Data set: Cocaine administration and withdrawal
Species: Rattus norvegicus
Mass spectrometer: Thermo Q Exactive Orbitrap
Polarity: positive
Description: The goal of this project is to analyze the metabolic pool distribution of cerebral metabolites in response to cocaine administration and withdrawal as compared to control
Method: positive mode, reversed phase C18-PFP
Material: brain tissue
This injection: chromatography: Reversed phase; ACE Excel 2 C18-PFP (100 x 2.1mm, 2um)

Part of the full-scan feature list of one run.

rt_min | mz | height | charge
1.12 | 935.6 | 3.8e4 | 1
1.12 | 343.7 | 3.3e4 | -
1.12 | 838.3 | 2.9e4 | -
1.12 | 843.6 | 2.8e4 | -
1.12 | 371.1 | 2.7e4 | -
1.12 | 919.0 | 2.6e4 | -
1.12 | 193.0 | 2.5e4 | -
1.12 | 352.8 | 9.4e4 | 1
1.12 | 925.2 | 5.0e4 | -
1.12 | 924.3 | 4.8e4 | -
1.12 | 756.2 | 3.8e4 | 1
1.12 | 521.0 | 3.0e4 | -
1.12 | 932.8 | 2.9e4 | -
1.13 | 327.8 | 5.9e4 | -
1.13 | 981.1 | 4.1e4 | 1
1.13 | 503.3 | 3.2e4 | -
1.13 | 136.2 | 9.1e4 | -
1.13 | 212.8 | 6.8e4 | -
1.13 | 909.0 | 4.0e4 | 1
1.13 | 840.4 | 3.9e4 | -
1.13 | 917.1 | 3.8e4 | 1
1.13 | 916.3 | 3.6e4 | -
1.13 | 487.8 | 3.6e4 | -
1.13 | 657.7 | 3.3e4 | -
1.13 | 303.5 | 2.8e4 | -
1.13 | 839.4 | 2.8e4 | -
1.14 | 304.2 | 9.1e4 | -
1.14 | 908.0 | 4.2e4 | -
1.14 | 349.8 | 3.0e4 | -
1.14 | 823.5 | 2.9e4 | -
1.15 | 296.9 | 1.0e5 | 1
1.15 | 899.8 | 5.5e4 | 1
1.15 | 922.6 | 3.1e4 | -
1.15 | 998.0 | 3.0e4 | -
1.15 | 534.6 | 2.6e4 | -
1.15 | 300.2 | 4.3e4 | -
1.15 | 316.9 | 4.1e4 | -
1.15 | 294.0 | 3.5e4 | -
1.15 | 301.1 | 2.8e4 | -
1.16 | 289.1 | 7.6e4 | 1
